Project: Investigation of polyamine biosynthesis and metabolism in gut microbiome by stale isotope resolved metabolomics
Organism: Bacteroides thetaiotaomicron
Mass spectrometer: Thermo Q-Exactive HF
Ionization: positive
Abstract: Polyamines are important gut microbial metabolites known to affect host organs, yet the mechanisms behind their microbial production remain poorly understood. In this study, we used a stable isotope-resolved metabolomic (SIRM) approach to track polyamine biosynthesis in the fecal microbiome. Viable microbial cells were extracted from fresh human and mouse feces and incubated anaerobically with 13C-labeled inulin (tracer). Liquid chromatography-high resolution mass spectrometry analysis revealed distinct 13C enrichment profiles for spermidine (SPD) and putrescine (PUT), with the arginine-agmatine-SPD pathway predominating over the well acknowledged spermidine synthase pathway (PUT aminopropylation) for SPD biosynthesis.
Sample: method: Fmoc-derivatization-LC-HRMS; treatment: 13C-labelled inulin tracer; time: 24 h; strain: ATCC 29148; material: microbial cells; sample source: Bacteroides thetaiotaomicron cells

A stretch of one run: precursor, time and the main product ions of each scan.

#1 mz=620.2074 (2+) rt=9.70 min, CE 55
**Large, above 10% of base peak** 120.081; 146.060; 178.078; 179.086; 180.089; 216.033; 273.044
**Small, below 10%** 177.022; 188.071; 195.033; 215.049; 220.028; 234.044; 241.053; 253.054; 261.055; 262.039; 266.034; 271.064

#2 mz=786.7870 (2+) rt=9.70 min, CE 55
**Large, above 10% of base peak** 120.081; 178.078; 179.086; 180.089; 255.087; 280.082
**Small, below 10%** 165.070; 206.066; 224.077; 242.087

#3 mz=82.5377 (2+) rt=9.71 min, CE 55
**Large, above 10% of base peak** 55.055; 56.050; 56.966; 67.511; 71.030; 100.025
**Small, below 10%** 52.651; 52.831; 58.505; 65.982; 77.686; 130.620; 132.184; 140.141; 150.629

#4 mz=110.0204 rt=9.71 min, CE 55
**Large, above 10% of base peak** 65.931; 66.055; 67.055; 68.953; 69.071; 81.071; 100.025; 105.004; 107.079

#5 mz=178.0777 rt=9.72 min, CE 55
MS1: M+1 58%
**Large, above 10% of base peak** 178.078
**Small, below 10%** 152.062; 176.062

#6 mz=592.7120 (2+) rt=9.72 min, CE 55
**Large, above 10% of base peak** 120.081; 177.022; 178.078; 179.086; 180.089; 273.044
**Small, below 10%** 165.070; 195.033; 220.028; 222.044; 224.077; 241.053; 242.057; 242.088; 255.087; 266.033; 274.047; 280.082

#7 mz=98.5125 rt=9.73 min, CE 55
**Large, above 10% of base peak** 56.966; 72.938
**Small, below 10%** 56.943; 70.066; 81.071; 87.005; 90.948

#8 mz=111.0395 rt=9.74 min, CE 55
**Large, above 10% of base peak** 55.055; 65.956; 65.977; 66.027; 69.034; 69.071; 70.943; 105.004

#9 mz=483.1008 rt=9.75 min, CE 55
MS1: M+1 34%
**Large, above 10% of base peak** 165.070; 178.078; 179.086; 202.080; 239.016; 268.990; 269.025
**Small, below 10%** 166.078; 180.089; 181.065; 217.990; 223.020; 252.995; 255.011; 264.011; 271.005; 287.000; 304.876

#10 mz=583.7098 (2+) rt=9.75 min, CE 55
**Large, above 10% of base peak** 120.081; 178.078; 179.086; 180.089; 241.054; 273.043
**Small, below 10%** 116.071; 130.065; 177.023; 189.044; 220.028; 253.054; 271.064

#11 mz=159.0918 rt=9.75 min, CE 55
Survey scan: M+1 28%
**Large, above 10% of base peak** 70.066; 115.055; 117.058; 130.065; 132.081; 142.065; 159.092
**Small, below 10%** 87.045; 97.008; 114.055; 131.069

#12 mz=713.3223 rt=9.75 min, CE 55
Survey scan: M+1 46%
**Large, above 10% of base peak** 121.065; 178.078; 179.086
**Small, below 10%** 130.065; 180.089; 304.862; 304.883

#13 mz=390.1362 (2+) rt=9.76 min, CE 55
**Large, above 10% of base peak** 120.081; 121.085; 178.078; 179.086; 180.089
**Small, below 10%** 56.966; 65.756; 65.792; 68.449; 68.498; 71.305; 74.213; 77.522; 77.525; 84.661; 165.050; 181.092; 189.044; 207.842; 273.043; 304.877; 306.510

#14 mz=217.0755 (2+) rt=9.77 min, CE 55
**Large, above 10% of base peak** 56.966; 178.078; 179.086; 180.089
**Small, below 10%** 138.995; 158.049; 160.065; 170.049; 188.059

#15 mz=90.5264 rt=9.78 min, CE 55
**Large, above 10% of base peak** 62.024; 65.039; 72.045; 72.938
**Small, below 10%** 87.005

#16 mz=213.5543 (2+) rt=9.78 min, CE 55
**Large, above 10% of base peak** 56.966; 178.078; 179.086; 180.089; 204.033; 222.044
**Small, below 10%** 223.048; 240.054; 245.060

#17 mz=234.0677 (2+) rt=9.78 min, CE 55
**Large, above 10% of base peak** 56.966; 178.078; 179.086; 180.089; 204.033; 222.044
**Small, below 10%** 223.048; 240.054; 245.060

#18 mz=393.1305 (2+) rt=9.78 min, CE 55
**Large, above 10% of base peak** 56.966; 178.054; 178.078; 179.086; 180.089; 222.044
**Small, below 10%** 70.066; 121.065; 176.038; 196.065; 240.055; 241.054; 245.060; 273.043

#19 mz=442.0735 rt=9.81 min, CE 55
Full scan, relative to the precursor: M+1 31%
**Large, above 10% of base peak** 165.070; 178.078; 179.086; 193.101; 239.015; 268.990
**Small, below 10%** 166.078; 180.089; 269.026; 271.005; 287.000

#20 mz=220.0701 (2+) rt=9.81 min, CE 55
**Large, above 10% of base peak** 178.078; 179.086; 180.089; 192.033; 210.044
**Small, below 10%** 91.055; 183.033; 192.995; 193.037; 194.049; 201.043; 212.060; 233.060

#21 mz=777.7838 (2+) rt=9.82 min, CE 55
**Large, above 10% of base peak** 120.081; 177.022; 178.078; 179.086; 180.089; 241.054; 273.044
**Small, below 10%** 195.033; 220.028; 222.044; 248.023; 253.054; 255.033; 259.065; 266.034; 271.064

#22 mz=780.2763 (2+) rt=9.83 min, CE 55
**Large, above 10% of base peak** 120.081; 177.022; 178.078; 179.086; 180.089; 220.028; 241.054; 253.054; 266.034; 271.064; 273.044
**Small, below 10%** 121.065; 176.038; 189.044; 195.033; 222.044; 248.023; 255.033; 259.064; 291.054; 426.101

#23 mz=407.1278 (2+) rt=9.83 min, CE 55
**Large, above 10% of base peak** 56.966; 177.023; 178.078; 179.086; 180.089; 241.054; 273.044
**Small, below 10%** 176.039; 178.054; 195.033; 220.028; 222.044; 266.034; 271.064; 304.872

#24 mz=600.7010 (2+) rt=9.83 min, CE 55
**Large, above 10% of base peak** 120.081; 177.022; 178.078; 179.086; 180.089; 220.028; 241.053; 273.044
**Small, below 10%** 195.033; 222.044; 223.028; 248.023; 253.054; 255.033; 259.064; 266.034; 271.064

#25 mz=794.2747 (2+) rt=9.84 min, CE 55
**Large, above 10% of base peak** 120.081; 177.022; 178.078; 179.086; 180.089; 220.028; 241.053; 266.034; 273.044
**Small, below 10%** 176.038; 195.033; 222.044; 248.023; 253.054; 255.033; 259.064; 271.064; 426.101

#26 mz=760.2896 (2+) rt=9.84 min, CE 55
**Large, above 10% of base peak** 120.081; 178.078; 179.086; 180.089; 241.054; 253.054; 273.044
**Small, below 10%** 177.023; 189.044; 220.028; 255.033; 259.064; 266.034; 271.064

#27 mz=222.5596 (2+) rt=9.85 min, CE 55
**Large, above 10% of base peak** 56.966; 58.066; 91.055; 107.050; 118.042; 119.049; 121.065; 135.044; 143.994; 149.023; 163.039; 165.070; 167.000; 168.008; 178.078; 178.123; 179.086; 180.088; 196.026; 225.043; 227.022; 304.876

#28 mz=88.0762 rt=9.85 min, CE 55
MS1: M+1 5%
**Large, above 10% of base peak** 88.076
**Small, below 10%** 51.062; 70.066

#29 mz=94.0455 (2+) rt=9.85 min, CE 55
**Large, above 10% of base peak** 53.039; 67.055; 71.030; 77.039; 91.055; 92.058; 96.053; 105.045; 121.958; 130.959; 148.969; 150.966
**Small, below 10%** 58.869; 62.387; 74.400; 82.538; 91.002; 132.955; 153.051; 163.799; 164.080; 175.265

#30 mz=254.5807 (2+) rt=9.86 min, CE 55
**Large, above 10% of base peak** 178.078; 179.086; 180.089; 204.033; 222.044
**Small, below 10%** 56.966; 223.047; 240.054; 245.060

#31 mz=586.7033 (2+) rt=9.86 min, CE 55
**Large, above 10% of base peak** 121.065; 177.023; 178.078; 179.086; 180.089; 241.054; 273.044
**Small, below 10%** 120.081; 195.033; 220.028; 222.044; 253.054; 255.033; 259.064; 266.034; 271.064

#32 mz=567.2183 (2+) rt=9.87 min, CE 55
**Large, above 10% of base peak** 178.078; 179.086; 180.089; 189.044; 241.054; 253.054; 273.044
**Small, below 10%** 86.097; 120.081; 255.033; 271.065

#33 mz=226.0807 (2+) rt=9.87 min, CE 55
**Large, above 10% of base peak** 56.966; 69.071; 165.070; 178.078; 179.086; 180.089; 202.977; 202.988; 204.033; 206.066; 222.044; 240.054; 241.016; 304.875
**Small, below 10%** 71.507; 77.613; 81.071; 134.097; 158.027; 181.065; 207.068; 209.128

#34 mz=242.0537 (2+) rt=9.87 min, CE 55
**Large, above 10% of base peak** 91.055; 165.000; 178.078; 179.086; 180.089
**Small, below 10%** 107.050; 120.081; 165.070; 166.979; 192.011; 192.995; 219.009

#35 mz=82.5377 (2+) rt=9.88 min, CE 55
**Large, above 10% of base peak** 55.055; 56.050; 56.966; 67.511; 71.030; 82.538; 100.025
**Small, below 10%** 58.505; 59.522; 60.959; 63.387; 64.035; 65.611; 65.940; 71.406; 76.516; 77.594; 79.019; 80.035; 99.532; 115.175; 120.566

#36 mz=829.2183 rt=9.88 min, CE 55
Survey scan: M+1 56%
**Large, above 10% of base peak** 165.070; 166.079; 178.078; 179.086; 239.016; 268.990; 269.026; 287.000
**Small, below 10%** 180.089; 181.065; 202.138; 217.990; 223.021; 252.995; 255.010; 264.011; 271.005; 292.006; 292.042; 304.879; 313.068; 325.067

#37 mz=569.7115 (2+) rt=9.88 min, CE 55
**Large, above 10% of base peak** 121.065; 178.078; 179.086; 180.089; 241.054; 273.043
**Small, below 10%** 177.023; 189.044; 222.045; 253.054; 271.064

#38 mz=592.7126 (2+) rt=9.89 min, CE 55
**Large, above 10% of base peak** 120.081; 177.022; 178.078; 179.086; 180.089; 220.028; 241.053; 273.044
**Small, below 10%** 165.070; 176.039; 178.026; 195.033; 222.044; 224.077; 242.057; 242.087; 253.054; 255.087; 256.037; 266.034; 274.047; 280.082

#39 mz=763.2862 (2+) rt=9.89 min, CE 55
**Large, above 10% of base peak** 120.081; 178.078; 179.086; 180.089; 241.054; 273.044
**Small, below 10%** 121.065; 177.023; 189.044; 195.033; 220.028; 253.054; 255.033; 259.064; 266.034; 271.064; 291.054

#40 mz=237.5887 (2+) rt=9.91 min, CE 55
**Large, above 10% of base peak** 56.966; 178.078; 179.086; 180.089; 188.060
**Small, below 10%** 158.049; 160.065; 170.049

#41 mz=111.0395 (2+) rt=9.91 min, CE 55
**Large, above 10% of base peak** 53.183; 56.594; 60.992; 63.446; 68.558; 70.943; 74.350; 84.888; 86.034; 89.510; 96.531; 97.010; 98.639; 103.310; 105.536; 115.965; 135.115; 169.083; 178.226; 182.559; 208.961; 219.856

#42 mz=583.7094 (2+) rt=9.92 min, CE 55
**Large, above 10% of base peak** 120.081; 177.023; 178.078; 179.086; 241.054; 273.044
**Small, below 10%** 180.089; 189.043; 195.033; 220.028; 222.044; 253.054; 255.033; 259.064; 266.034; 271.064

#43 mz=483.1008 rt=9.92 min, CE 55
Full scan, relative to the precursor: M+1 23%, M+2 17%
**Large, above 10% of base peak** 165.070; 178.078; 179.086; 180.089; 239.016; 268.990; 269.026
**Small, below 10%** 84.081; 166.078; 223.021; 255.010; 271.005; 287.000

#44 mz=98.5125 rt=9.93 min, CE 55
**Large, above 10% of base peak** 56.966; 72.938
**Small, below 10%** 56.943; 68.047; 77.016

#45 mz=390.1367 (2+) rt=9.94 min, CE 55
**Large, above 10% of base peak** 178.078; 179.086; 180.089; 241.054; 273.043
**Small, below 10%** 56.966; 189.044; 206.335; 222.044; 253.054; 255.033; 259.064; 271.064

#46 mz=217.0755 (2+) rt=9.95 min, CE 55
**Large, above 10% of base peak** 56.966; 178.078; 179.086; 180.089; 188.060
**Small, below 10%** 158.049; 160.064

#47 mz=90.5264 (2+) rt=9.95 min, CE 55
**Large, above 10% of base peak** 56.966; 58.077; 62.024; 65.039; 65.596; 66.013; 66.144; 71.676; 72.045; 72.938; 87.005; 88.814; 100.574; 113.964; 115.965; 128.753; 131.975; 163.622
**Small, below 10%** 50.173; 51.292; 53.297; 106.766

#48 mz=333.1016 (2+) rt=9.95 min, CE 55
**Large, above 10% of base peak** 110.060; 178.078; 179.086; 180.089
**Small, below 10%** 56.966; 222.044

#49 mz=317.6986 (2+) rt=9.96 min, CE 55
**Large, above 10% of base peak** 56.966; 81.071; 93.070; 95.086; 96.045; 97.992; 105.070; 107.086; 116.002; 119.086; 133.101; 135.117; 178.078; 179.086; 180.089; 229.142; 238.148
**Small, below 10%** 67.055; 88.022; 121.065; 173.133; 223.143

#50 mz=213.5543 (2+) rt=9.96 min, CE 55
**Large, above 10% of base peak** 56.966; 178.078; 179.086; 180.089; 204.034; 222.044; 240.055
**Small, below 10%** 205.859; 223.047; 245.060

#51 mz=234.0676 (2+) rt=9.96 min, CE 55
**Large, above 10% of base peak** 56.966; 178.078; 179.086; 180.089; 204.033; 222.044
**Small, below 10%** 223.048; 240.054; 245.060

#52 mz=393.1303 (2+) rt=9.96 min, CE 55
**Large, above 10% of base peak** 56.966; 178.054; 178.078; 179.086; 180.089; 222.044
**Small, below 10%** 121.065; 176.039; 196.065; 240.055; 241.054; 273.043

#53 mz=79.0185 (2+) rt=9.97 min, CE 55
**Large, above 10% of base peak** 50.262; 53.039; 54.186; 55.330; 56.966; 63.999; 65.818; 65.937; 68.602; 68.604; 69.132; 71.347; 71.365; 73.461; 90.948; 95.050; 97.181; 107.152; 108.602; 118.376

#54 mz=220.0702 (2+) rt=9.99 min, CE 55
**Large, above 10% of base peak** 178.078; 179.086; 180.089; 192.033; 194.049; 210.044
**Small, below 10%** 91.055; 183.033; 193.037; 212.060

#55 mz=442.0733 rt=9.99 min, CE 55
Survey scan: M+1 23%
**Large, above 10% of base peak** 165.070; 178.078; 179.086; 239.015; 268.990
**Small, below 10%** 119.086; 166.078; 180.089; 255.010; 269.026; 271.005; 287.000

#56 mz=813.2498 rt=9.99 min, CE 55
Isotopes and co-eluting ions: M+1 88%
**Large, above 10% of base peak** 56.966; 167.038; 177.022; 178.078; 179.086; 195.033; 220.028; 223.028; 223.043; 241.039; 241.053; 243.044; 248.023; 253.054; 255.033; 259.064; 264.069; 266.034; 271.064; 273.043; 291.054; 296.060

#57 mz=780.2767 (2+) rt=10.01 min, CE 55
**Large, above 10% of base peak** 120.081; 121.065; 177.022; 178.078; 179.086; 180.089; 189.044; 220.028; 241.054; 253.054; 259.064; 266.034; 271.064; 273.044
**Small, below 10%** 176.039; 195.033; 222.043; 248.023; 255.033; 274.047; 291.054; 426.101

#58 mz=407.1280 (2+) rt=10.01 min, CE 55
**Large, above 10% of base peak** 177.022; 178.078; 179.086; 180.089; 241.053; 273.043
**Small, below 10%** 56.966; 178.054; 195.033; 220.028; 222.044; 255.034; 266.034

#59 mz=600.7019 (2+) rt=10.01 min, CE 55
**Large, above 10% of base peak** 120.081; 177.022; 178.078; 179.086; 180.089; 241.053; 273.043
**Small, below 10%** 176.038; 195.033; 220.028; 222.044; 248.023; 253.054; 255.033; 259.064; 266.034; 271.064

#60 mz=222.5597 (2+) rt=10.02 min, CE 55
**Large, above 10% of base peak** 56.966; 58.066; 91.055; 119.049; 135.044; 163.039; 165.070; 167.000; 168.008; 176.060; 178.078; 179.086; 180.089; 196.026; 203.540; 225.043; 227.022; 304.877
**Small, below 10%** 158.049; 165.000; 179.000; 190.016

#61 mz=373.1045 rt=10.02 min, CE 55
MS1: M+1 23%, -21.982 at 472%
**Large, above 10% of base peak** 178.078; 179.086
**Small, below 10%** 180.089

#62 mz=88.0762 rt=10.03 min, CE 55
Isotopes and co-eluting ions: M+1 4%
**Large, above 10% of base peak** 88.076
**Small, below 10%** 65.974; 70.066

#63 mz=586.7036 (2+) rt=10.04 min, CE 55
**Large, above 10% of base peak** 121.065; 178.078; 179.086; 180.089; 241.054; 273.043; 304.872
**Small, below 10%** 177.023; 195.033; 220.028; 222.044; 248.023; 253.054; 266.034
